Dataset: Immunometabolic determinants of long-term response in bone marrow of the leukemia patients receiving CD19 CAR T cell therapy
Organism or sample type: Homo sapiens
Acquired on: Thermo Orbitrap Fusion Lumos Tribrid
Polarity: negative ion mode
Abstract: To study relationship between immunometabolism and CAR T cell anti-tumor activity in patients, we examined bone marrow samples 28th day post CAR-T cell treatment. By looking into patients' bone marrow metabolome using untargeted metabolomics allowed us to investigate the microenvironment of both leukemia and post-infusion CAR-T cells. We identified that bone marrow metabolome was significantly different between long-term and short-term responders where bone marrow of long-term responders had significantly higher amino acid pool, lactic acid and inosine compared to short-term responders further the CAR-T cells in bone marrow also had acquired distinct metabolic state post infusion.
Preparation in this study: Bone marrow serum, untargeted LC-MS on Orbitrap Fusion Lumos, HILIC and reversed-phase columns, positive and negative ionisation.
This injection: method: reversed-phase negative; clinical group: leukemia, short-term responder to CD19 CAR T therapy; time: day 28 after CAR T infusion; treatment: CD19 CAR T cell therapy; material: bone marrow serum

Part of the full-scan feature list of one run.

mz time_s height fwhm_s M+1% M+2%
411.0268 549 5.2e5 52 - -
592.3627 549 4.8e5 13 - -
417.0367 549 4.7e5 66 - -
591.0486 549 2.8e5 10 - -
387.0260 549 1.2e6 96 - -
379.0199 549 7.2e5 49 - -
410.9899 549 5.5e5 43 - -
415.0579 549 3.1e5 28 - -
325.0291 549 3.0e5 50 - -
494.3252 549 2.5e5 5 - -
359.0327 550 3.1e5 48 - -
208.9843 550 2.5e5 9 - -
336.9731 551 2.7e5 4 - -
355.0005 552 1.5e6 23 - -
399.0262 552 7.9e5 56 - -
397.1692 552 6.6e5 6 - -
424.9867 552 4.5e5 41 - -
403.0385 552 3.4e5 25 - -
431.0525 552 3.0e5 23 - -
443.0527 552 2.8e5 24 - -
323.1631 552 9.8e5 4 - -
401.0229 552 6.9e5 46 - -
584.3574 552 6.7e5 3 - -
341.2334 552 4.5e5 5 - -
583.0230 552 2.5e5 5 - -
188.9978 552 2.4e5 4 - -
621.3289 553 8.7e5 3 - -
394.9953 553 8.0e5 50 - -
387.0075 553 7.7e5 47 - -
258.9813 553 3.2e5 14 - -
593.0262 553 2.8e5 6 - -
587.0358 553 2.8e5 6 - -
421.0296 554 5.5e5 35 - -
378.9833 554 3.1e5 22 - -
271.1914 555 9.0e5 2 - -
377.0231 555 5.7e5 61 - -
294.9822 555 5.7e5 21 - -
531.0466 555 4.2e5 59 - -
383.0317 555 4.1e5 38 - -
413.0423 555 3.7e5 46 - -
415.0390 555 3.3e5 26 - -
547.0417 555 3.0e5 40 - -
503.0529 555 2.9e5 9 - -
445.0489 555 2.8e5 8 - -
371.1899 555 2.8e5 3 - -
571.0224 555 2.5e5 15 - -
285.2070 555 9.7e5 4 - -
283.1914 555 7.2e5 4 - -
389.0227 555 6.3e5 32 - -
516.9935 555 2.1e5 7 - -
402.9836 557 2.5e5 5 - -
390.9835 557 2.5e5 8 - -
295.1917 557 1.0e6 3 - -
473.0432 557 4.3e5 44 - -
415.0020 558 1.1e6 47 - -
441.0366 558 4.7e5 53 - -
465.0365 558 4.2e5 56 - -
307.1915 558 3.8e5 4 - -
393.0358 558 3.0e5 34 - -
528.1778 558 7.4e5 4 - -
404.9989 558 7.0e5 49 - -
409.0301 558 4.9e5 68 - -
521.0434 559 4.5e5 51 - -
453.0365 559 4.4e5 53 - -
443.0336 559 4.4e5 58 - -
591.0483 559 3.1e5 14 - -
493.0304 559 6.7e5 43 - -
433.0298 559 5.5e5 44 - -
400.9864 559 4.6e5 53 - -
595.0228 559 3.6e5 22 - -
564.3309 559 2.8e5 37 - -
575.0351 559 2.6e5 11 - -
397.2234 560 1.2e6 2 - -
392.9984 560 8.1e5 43 - -
475.0397 560 4.7e5 48 - -
575.0539 560 2.9e5 8 - -
548.9994 560 2.4e5 3 - -
448.9866 561 4.4e5 45 - -
493.0496 561 4.2e5 57 - -
407.0142 561 7.0e5 50 - -
320.9790 561 3.7e5 8 - -
541.0509 561 3.3e5 40 - -
198.9364 561 2.7e5 4 - -
372.9913 562 9.0e5 31 - -
511.0207 562 7.9e5 45 - -
409.0116 562 7.6e5 53 - -
360.9918 562 7.3e5 40 - -
340.9849 562 6.4e5 17 - -
388.9856 562 5.5e5 30 - -
375.0261 562 5.0e5 64 - -
455.0337 562 4.8e5 49 - -
423.0273 562 4.5e5 55 - -
506.9891 562 3.7e5 26 - -
554.3466 562 1.5e6 12 28 -
429.0176 562 8.1e5 55 - -
483.0274 562 6.1e5 59 - -
567.0277 562 5.9e5 44 - -
471.0270 562 5.8e5 45 - -
494.3254 562 4.6e5 15 - -
492.9926 562 3.8e5 47 - -
